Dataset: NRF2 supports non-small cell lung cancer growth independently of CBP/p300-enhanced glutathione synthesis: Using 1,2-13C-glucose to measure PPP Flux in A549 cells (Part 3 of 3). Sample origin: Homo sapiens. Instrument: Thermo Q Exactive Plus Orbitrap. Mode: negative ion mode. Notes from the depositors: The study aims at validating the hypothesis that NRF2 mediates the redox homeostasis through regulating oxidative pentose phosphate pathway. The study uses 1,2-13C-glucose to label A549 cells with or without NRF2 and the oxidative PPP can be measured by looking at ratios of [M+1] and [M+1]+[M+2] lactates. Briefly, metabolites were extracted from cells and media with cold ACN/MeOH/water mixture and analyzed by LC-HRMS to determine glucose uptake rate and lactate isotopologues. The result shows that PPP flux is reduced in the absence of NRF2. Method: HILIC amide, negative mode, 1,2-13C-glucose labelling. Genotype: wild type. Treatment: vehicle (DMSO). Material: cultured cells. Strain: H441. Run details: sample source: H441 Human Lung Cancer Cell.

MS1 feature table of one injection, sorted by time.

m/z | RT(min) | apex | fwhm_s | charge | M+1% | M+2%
88.039 | 7.30 | 1.9e6 | 8 | - | - | -
133.013 | 7.30 | 2.8e6 | 12 | - | - | -
114.055 | 7.30 | 1.9e6 | 1 | - | - | -
119.034 | 7.30 | 4.9e5 | 5 | - | - | -
135.020 | 7.32 | 3.9e5 | 6 | - | - | -
91.030 | 7.33 | 1.1e6 | 11 | - | - | -
133.013 | 7.33 | 3.0e6 | 2 | - | - | -
96.968 | 7.33 | 2.1e6 | 19 | - | - | -
134.046 | 7.34 | 2.2e6 | 3 | - | - | -
117.928 | 7.36 | 7.3e5 | 8 | - | - | -
135.020 | 7.36 | 4.3e5 | 5 | - | - | -
89.023 | 7.37 | 2.0e6 | 1 | - | - | -
119.034 | 7.37 | 4.4e5 | 3 | - | - | -
129.055 | 7.38 | 5.0e5 | 20 | - | - | -
82.953 | 7.39 | 4.0e6 | 7 | - | - | -
89.023 | 7.40 | 2.4e6 | 3 | - | - | -
112.984 | 7.42 | 4.5e5 | 11 | - | - | -
117.928 | 7.43 | 6.9e5 | 1 | - | - | -
119.034 | 7.43 | 4.5e5 | 4 | - | - | -
89.023 | 7.43 | 2.3e6 | 3 | - | - | -
61.987 | 7.44 | 4.9e6 | 2 | - | - | -
88.039 | 7.44 | 1.8e6 | 9 | - | - | -
130.086 | 7.44 | 1.1e6 | 2 | - | - | -
134.046 | 7.47 | 2.0e6 | 25 | - | - | -
91.030 | 7.48 | 1.1e6 | 6 | - | - | -
130.086 | 7.48 | 1.1e6 | 3 | - | - | -
82.953 | 7.49 | 4.2e6 | 2 | - | - | -
117.928 | 7.49 | 6.6e5 | 9 | - | - | -
135.020 | 7.50 | 5.2e5 | 6 | - | - | -
119.016 | 7.50 | 9.1e5 | 2 | - | - | -
89.023 | 7.51 | 2.2e6 | 4 | - | - | -
119.016 | 7.52 | 1.0e6 | 5 | - | - | -
130.086 | 7.52 | 1.0e6 | 6 | - | - | -
119.034 | 7.52 | 4.7e5 | 2 | - | - | -
129.055 | 7.53 | 5.1e5 | 13 | - | - | -
143.070 | 7.54 | 4.7e5 | 261 | - | - | -
114.055 | 7.55 | 1.8e6 | 4 | - | - | -
82.953 | 7.55 | 4.3e6 | 5 | - | - | -
96.968 | 7.55 | 1.9e6 | 13 | - | - | -
119.034 | 7.57 | 5.6e5 | 2 | - | - | -
133.013 | 7.59 | 4.6e6 | 8 | - | - | -
101.023 | 7.59 | 4.8e5 | 44 | 1 | 13 | -
119.034 | 7.59 | 4.6e5 | 1 | - | - | -
119.016 | 7.60 | 8.9e5 | 3 | - | - | -
114.055 | 7.61 | 1.7e6 | 8 | - | - | -
119.034 | 7.61 | 4.9e5 | 2 | - | - | -
130.086 | 7.62 | 9.7e5 | 2 | - | - | -
82.953 | 7.64 | 4.1e6 | 3 | - | - | -
89.023 | 7.64 | 1.9e6 | 2 | - | - | -
119.034 | 7.64 | 4.6e5 | 1 | - | - | -
91.030 | 7.65 | 1.1e6 | 25 | - | - | -
130.086 | 7.65 | 9.9e5 | 5 | - | - | -
133.013 | 7.67 | 4.7e6 | 4 | - | - | -
119.016 | 7.67 | 9.2e5 | 1 | - | - | -
112.984 | 7.68 | 4.3e5 | 36 | - | - | -
133.013 | 7.70 | 5.0e6 | 3 | - | - | -
119.016 | 7.70 | 9.0e5 | 2 | - | - | -
119.034 | 7.70 | 5.4e5 | 4 | - | - | -
61.987 | 7.71 | 4.9e6 | 1 | - | - | -
117.928 | 7.71 | 6.0e5 | 9 | - | - | -
130.086 | 7.72 | 9.9e5 | 1 | - | - | -
61.987 | 7.73 | 5.0e6 | 2 | - | - | -
133.013 | 7.73 | 4.7e6 | 1 | - | - | -
119.034 | 7.73 | 4.7e5 | 1 | - | - | -
147.011 | 7.73 | 3.5e5 | 298 | - | - | -
130.086 | 7.74 | 9.9e5 | 5 | - | - | -
119.034 | 7.75 | 5.1e5 | 7 | - | - | -
61.987 | 7.76 | 4.9e6 | 2 | - | - | -
114.055 | 7.76 | 1.6e6 | 1 | - | - | -
89.023 | 7.76 | 2.4e6 | 9 | - | - | -
119.016 | 7.76 | 9.3e5 | 5 | - | - | -
129.055 | 7.76 | 4.7e5 | 15 | - | - | -
134.046 | 7.77 | 1.8e6 | 3 | - | - | -
82.953 | 7.78 | 4.1e6 | 3 | - | - | -
61.987 | 7.78 | 4.8e6 | 1 | - | - | -
135.020 | 7.80 | 6.6e5 | 31 | - | - | -
89.023 | 7.81 | 2.3e6 | 4 | - | - | -
96.968 | 7.81 | 1.8e6 | 16 | - | - | -
114.055 | 7.81 | 1.7e6 | 10 | - | - | -
82.953 | 7.81 | 4.0e6 | 1 | - | - | -
130.086 | 7.82 | 9.5e5 | 4 | - | - | -
119.016 | 7.84 | 9.0e5 | 3 | - | - | -
61.987 | 7.85 | 4.9e6 | 5 | - | - | -
134.046 | 7.85 | 1.9e6 | 8 | - | - | -
121.028 | 7.86 | 5.5e5 | 107 | - | - | -
115.003 | 7.88 | 5.3e5 | 40 | - | - | -
135.029 | 7.88 | 3.9e5 | 193 | - | - | -
82.953 | 7.88 | 4.1e6 | 5 | - | - | -
129.055 | 7.88 | 4.9e5 | 39 | - | - | -
130.086 | 7.90 | 9.2e5 | 4 | - | - | -
119.034 | 7.90 | 5.1e5 | 3 | - | - | -
115.002 | 7.94 | 5.3e5 | 17 | 1 | 10 | 11
119.016 | 7.95 | 9.1e5 | 7 | - | - | -
116.071 | 7.95 | 4.0e5 | 77 | - | - | -
130.086 | 7.96 | 9.2e5 | 11 | - | - | -
142.019 | 7.97 | 7.4e5 | 2 | - | - | -
61.987 | 7.98 | 4.7e6 | 2 | - | - | -
116.927 | 7.98 | 4.4e6 | 7 | - | - | -
114.055 | 7.98 | 1.6e6 | 4 | - | - | -
119.034 | 7.98 | 5.3e5 | 6 | - | - | -
